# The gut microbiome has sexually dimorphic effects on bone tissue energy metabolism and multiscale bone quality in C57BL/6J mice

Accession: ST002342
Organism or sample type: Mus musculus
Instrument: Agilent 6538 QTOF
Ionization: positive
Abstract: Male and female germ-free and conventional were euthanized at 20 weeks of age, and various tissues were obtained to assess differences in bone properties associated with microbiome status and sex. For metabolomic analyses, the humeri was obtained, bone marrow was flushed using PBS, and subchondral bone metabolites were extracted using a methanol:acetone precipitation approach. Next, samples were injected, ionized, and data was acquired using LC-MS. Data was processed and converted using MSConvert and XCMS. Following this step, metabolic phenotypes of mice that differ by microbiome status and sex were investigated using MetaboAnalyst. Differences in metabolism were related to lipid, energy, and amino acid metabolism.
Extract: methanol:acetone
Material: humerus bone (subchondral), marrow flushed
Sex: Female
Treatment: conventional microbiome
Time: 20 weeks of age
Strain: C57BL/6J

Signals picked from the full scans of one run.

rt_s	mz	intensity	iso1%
160	371.011	1.1e4	-
161	202.987	1.1e5	-
161	388.249	3.1e4	24
161	476.292	2.0e4	53
161	371.219	1.6e4	-
161	428.990	1.1e4	-
162	393.206	1.7e6	18
162	181.007	2.5e5	7
162	409.178	1.3e5	19
162	407.014	1.6e4	-
162	449.021	1.2e4	-
166	371.159	1.9e4	-
169	119.032	5.1e4	-
169	471.069	1.4e4	-
170	137.041	1.1e6	6
170	159.025	1.7e5	7
170	291.062	1.5e5	14
170	313.048	8.2e4	13
170	110.031	6.0e4	-
170	427.105	1.7e4	-
170	339.022	1.6e4	-
170	559.140	1.6e4	-
170	449.087	1.5e4	-
170	307.041	1.3e4	-
170	140.103	1.2e4	-
170	120.017	1.1e4	-
172	530.287	4.4e4	59
172	519.823	2.0e4	88
172	400.334	1.6e4	-
172	329.018	1.4e4	-
172	1021.617	1.1e4	-
173	218.962	1.7e4	-
175	437.227	1.6e6	19
175	432.274	8.1e4	22
175	415.250	1.9e4	-
175	498.301	1.9e4	58
175	459.211	1.0e4	-
176	453.201	5.8e5	19
176	196.982	2.7e4	-
176	505.219	1.3e4	-
177	166.128	1.0e4	-
180	124.082	8.0e5	8
180	138.097	9.9e4	-
181	357.143	1.2e4	-
184	120.097	5.1e4	-
184	336.064	1.4e4	-
185	130.155	9.6e4	-
185	244.072	8.1e4	12
185	544.313	5.5e4	59
185	476.299	5.2e4	24
185	552.302	3.3e4	56
185	320.090	2.1e4	-
185	135.001	1.1e4	-
187	120.101	4.9e4	-
187	205.063	2.3e4	-
187	212.997	1.6e4	-
187	226.152	1.0e4	-
188	520.315	1.8e4	-
188	504.328	1.0e4	-
190	481.253	1.4e6	21
190	497.230	5.2e5	22
190	549.241	2.9e4	25
190	234.976	2.2e4	-
190	104.990	1.0e4	-
199	566.325	2.9e4	71
199	574.315	2.4e4	66
200	103.952	2.0e5	3
200	242.922	1.5e4	-
200	158.959	1.3e4	-
202	226.948	4.6e4	-
202	542.327	2.5e4	46
202	550.318	1.3e4	54
202	588.343	1.1e4	-
203	525.277	1.0e6	24
203	541.259	4.5e5	23
203	593.272	3.9e4	29
203	520.323	2.9e4	26
205	156.135	4.7e4	-
205	152.055	2.5e4	-
205	217.051	1.5e4	-
205	328.059	1.4e4	-
205	548.353	1.3e4	-
206	138.126	3.0e5	11
206	142.119	3.0e4	-
206	148.110	3.0e4	-
206	121.098	2.6e4	-
206	306.078	1.6e4	-
206	564.341	1.2e4	61
207	108.077	7.1e4	11
207	150.123	3.8e4	14
207	216.918	3.3e4	-
209	162.123	2.1e4	-
209	121.086	1.1e4	-
210	214.136	1.8e5	11
210	134.093	2.1e4	-
210	256.818	1.5e4	-
210	154.120	1.2e4	-
211	192.155	8.2e4	11
211	174.143	4.5e4	-
211	100.109	1.7e4	-
211	284.179	1.3e4	-
213	102.088	4.7e5	7
213	122.095	3.5e5	-
213	134.113	3.4e5	9
213	120.101	2.5e5	-
213	118.120	5.0e4	-
214	160.127	5.1e4	-
214	570.313	3.4e4	-
218	112.895	1.8e5	-
218	114.891	8.4e4	-
220	585.277	1.7e5	26
220	569.309	1.2e5	-
220	116.887	1.1e4	-
222	204.118	1.6e4	-
225	104.666	1.2e4	-
226	104.104	1.2e7	6
226	243.177	2.6e4	14
226	104.513	2.3e4	-
226	104.644	1.3e4	-
226	104.705	1.1e4	-
230	112.046	1.3e5	7
230	596.325	1.1e4	69
233	629.305	2.7e5	30
233	282.043	8.1e4	12
233	162.109	7.2e4	10
233	266.068	6.0e4	11
233	200.064	2.0e4	-
233	138.122	1.3e4	-
235	613.337	1.2e5	32
237	192.121	4.8e4	-
239	192.010	7.4e4	-
239	176.035	3.9e4	-
239	207.982	3.2e4	-
240	137.106	1.0e4	-
241	136.045	4.5e4	-
241	618.343	1.4e4	55
243	170.028	7.0e4	-
243	154.056	5.9e4	-
243	138.101	3.0e4	-
243	301.049	1.2e4	-
243	317.023	1.1e4	-
244	132.075	5.3e5	6
244	114.062	1.9e4	-
244	442.039	1.0e4	-
245	148.000	2.1e5	-
245	126.019	1.1e5	-
245	523.040	2.5e4	-
245	398.027	2.4e4	-
245	160.132	2.3e4	-
245	435.984	2.1e4	-
245	441.988	1.7e4	-
245	795.051	1.5e4	-
245	263.143	1.2e4	-
245	545.019	1.1e4	-
245	854.987	1.0e4	-
247	169.983	1.7e5	-
247	332.953	6.3e4	-
247	163.975	3.4e4	-
247	463.970	2.8e4	-
247	420.012	2.4e4	-
247	457.967	1.9e4	-
247	294.997	1.8e4	-
247	773.934	1.4e4	-
247	833.002	1.2e4	-
247	920.933	1.1e4	-
247	936.902	1.1e4	-
247	604.959	1.0e4	-
247	610.971	1.0e4	-
248	673.330	1.9e5	31
248	185.958	1.2e5	-
248	657.363	9.3e4	36
248	479.950	4.6e4	-
248	316.980	4.3e4	-
248	495.920	3.3e4	-
248	626.942	2.5e4	-
248	642.918	2.1e4	-
248	789.911	1.5e4	-
248	334.949	1.2e4	-
248	481.940	1.0e4	-
248	658.888	1.0e4	-
249	340.176	1.8e4	-
249	187.955	1.6e4	-
254	640.354	1.3e4	88
259	364.901	1.3e4	-
260	160.127	1.5e4	-
260	420.012	1.2e4	-
262	348.923	3.9e4	-
262	203.929	1.6e4	-
262	362.685	1.1e4	-
263	701.385	4.6e4	33
263	362.189	3.0e4	-
264	717.363	1.1e5	37
264	103.952	6.6e4	-
264	370.175	1.2e4	-
264	137.110	1.0e4	-
266	201.928	7.9e4	-
266	105.951	3.4e4	-
274	112.895	2.4e4	-
274	114.891	1.4e4	-
275	102.127	1.6e5	8
275	104.229	2.3e4	-
275	122.923	1.8e4	-
277	167.152	1.1e4	-
278	761.388	6.9e4	36
278	392.186	2.6e4	45
278	400.174	1.9e4	46
278	745.408	1.6e4	37
278	384.196	1.6e4	40
281	188.065	2.5e4	-
281	210.043	1.3e4	-
282	120.078	4.0e5	10
282	103.053	7.9e4	-
282	166.083	2.8e4	-
282	107.045	1.8e4	-
282	242.012	1.8e4	-
282	241.996	1.7e4	-
282	172.130	1.7e4	-
282	226.022	1.7e4	-
282	226.037	1.4e4	-
282	118.082	1.1e4	-
282	131.046	1.1e4	-
284	136.074	8.2e4	-
284	123.042	3.9e4	-
284	165.050	3.6e4	-
284	776.548	1.6e4	-
284	257.990	1.1e4	-
285	176.159	5.9e4	9
285	748.516	3.2e4	46
285	752.547	2.3e4	43
285	774.534	1.3e4	-
285	770.503	1.1e4	54
286	724.516	3.2e4	47
286	814.527	2.1e4	49
286	830.505	1.6e4	-
286	750.535	1.5e4	48
286	746.501	1.5e4	-
288	792.543	5.0e4	-
288	790.527	2.0e4	45
288	830.495	1.9e4	-
289	104.175	5.2e4	-
289	768.544	3.3e4	50
289	764.510	2.8e4	49
289	208.007	2.6e4	-
289	104.211	2.2e4	-
289	806.497	1.1e4	-
289	794.551	1.0e4	-
290	176.062	2.9e4	-
290	766.521	1.3e4	42
290	765.510	1.1e4	-
290	163.112	1.1e4	-
292	188.065	6.9e4	-
292	207.982	3.6e4	-
292	414.202	2.4e4	-
292	422.189	2.2e4	38
292	267.107	1.4e4	-
292	200.064	1.4e4	-
293	192.010	7.9e4	-
293	805.411	4.2e4	-
293	345.061	3.0e4	-
293	146.056	1.7e4	-
293	702.536	1.4e4	-
293	789.433	1.0e4	-
294	162.109	1.2e5	-
294	102.088	8.7e4	-
294	323.077	2.0e4	-
294	133.100	1.9e4	-
294	744.545	1.8e4	40
294	115.048	1.5e4	-
294	263.143	1.4e4	-
294	746.558	1.1e4	-
296	192.121	4.1e5	-
296	114.065	5.3e4	11
296	193.120	3.7e4	-
296	332.198	3.1e4	-
296	329.087	2.3e4	-
296	172.130	2.1e4	-
296	118.063	1.6e4	-
296	718.528	1.3e4	-
296	231.164	1.3e4	-
297	176.035	6.4e4	-
297	307.108	3.5e4	-
299	154.056	1.8e5	6
299	170.028	1.5e5	6
299	136.045	1.5e5	-
299	285.124	4.7e4	-
300	132.075	1.9e6	5
300	208.112	9.8e4	11
300	190.102	1.1e4	-
301	120.078	9.7e5	9
301	103.053	1.7e5	-
301	166.083	6.2e4	-
301	107.045	4.2e4	-
301	203.135	2.7e4	-
301	131.046	2.6e4	-
301	282.113	2.4e4	-
301	105.043	1.9e4	-
301	241.152	1.6e4	-
301	121.063	1.4e4	-
303	136.074	2.3e5	9
303	123.042	1.2e5	7
303	165.050	1.1e5	-
303	119.048	5.6e4	-
303	182.080	4.0e4	-
303	118.082	3.9e4	-
303	147.041	3.6e4	-
304	148.038	9.1e4	7
304	133.028	4.3e4	-
304	310.169	4.0e4	16
304	158.114	1.9e4	-
304	407.224	1.4e4	-
304	150.055	1.3e4	-
304	213.119	1.2e4	-
307	100.109	4.9e4	-
307	130.048	2.4e4	-
307	229.976	1.8e4	-
307	849.435	1.4e4	45
307	317.153	1.1e4	-
308	365.293	4.5e4	21
308	428.227	3.6e4	40
308	436.209	2.7e4	39
308	214.003	2.3e4	-
308	192.020	2.0e4	-
308	833.464	1.9e4	38
308	485.351	1.1e4	-
308	428.277	1.1e4	-
309	229.149	1.8e5	-
309	102.053	6.3e4	-
309	230.155	2.4e4	-
309	188.069	2.1e4	-
309	836.531	2.0e4	50
311	130.084	1.6e4	-
312	164.028	2.5e4	-
312	179.997	1.7e4	-
312	120.063	1.5e4	-
312	563.251	1.4e4	31
312	137.106	1.0e4	-
314	164.024	2.8e4	-
314	288.197	2.3e4	23
314	812.533	1.2e4	55
314	547.279	1.2e4	-
315	357.209	5.6e4	19
315	144.045	1.8e4	-
316	122.068	6.2e4	11
316	169.983	1.5e4	-
318	124.086	1.3e6	8
318	138.101	9.2e4	10
318	274.185	1.4e4	-
318	150.012	1.3e4	-
319	154.021	2.6e4	-
319	152.115	1.2e4	-
320	116.069	3.1e5	7
320	176.007	1.7e4	-
320	112.895	1.7e4	-
320	333.995	1.1e4	-
320	381.243	1.0e4	-
322	160.031	5.7e4	-
322	138.052	5.5e4	-
322	590.285	2.4e4	-
322	606.260	1.9e4	-
322	458.228	1.8e4	37
322	877.485	1.6e4	49
322	296.044	1.6e4	-
323	450.237	4.4e4	40
324	288.221	2.2e4	-
326	158.114	7.7e4	-
326	207.010	4.3e4	-
326	222.984	1.1e4	-
327	191.038	6.9e4	8
327	397.250	1.8e4	-
327	112.050	1.3e4	-
328	140.066	2.3e5	5
328	257.141	1.9e5	12
328	156.039	1.1e5	-
328	194.112	4.4e4	-
328	283.160	3.0e4	-
328	166.079	1.6e4	-
330	297.176	1.2e4	-
333	130.048	6.3e4	-
333	488.306	4.0e4	26
333	490.321	2.5e4	-
334	466.326	2.7e5	26
334	464.308	1.9e5	26
334	486.287	2.5e4	27
335	462.294	4.2e4	25
335	452.306	1.5e4	-
337	438.289	5.7e5	25
337	144.099	1.3e5	8
337	460.277	7.2e4	28
337	472.255	4.2e4	39
337	476.246	1.7e4	-
337	480.239	1.4e4	-
337	385.267	1.4e4	-
337	875.580	1.3e4	57
337	921.509	1.1e4	-
338	482.253	2.1e4	-
338	549.274	1.0e4	43
339	526.282	2.0e5	33
339	502.284	5.0e4	31
339	570.247	1.1e4	-
341	524.265	1.1e4	-
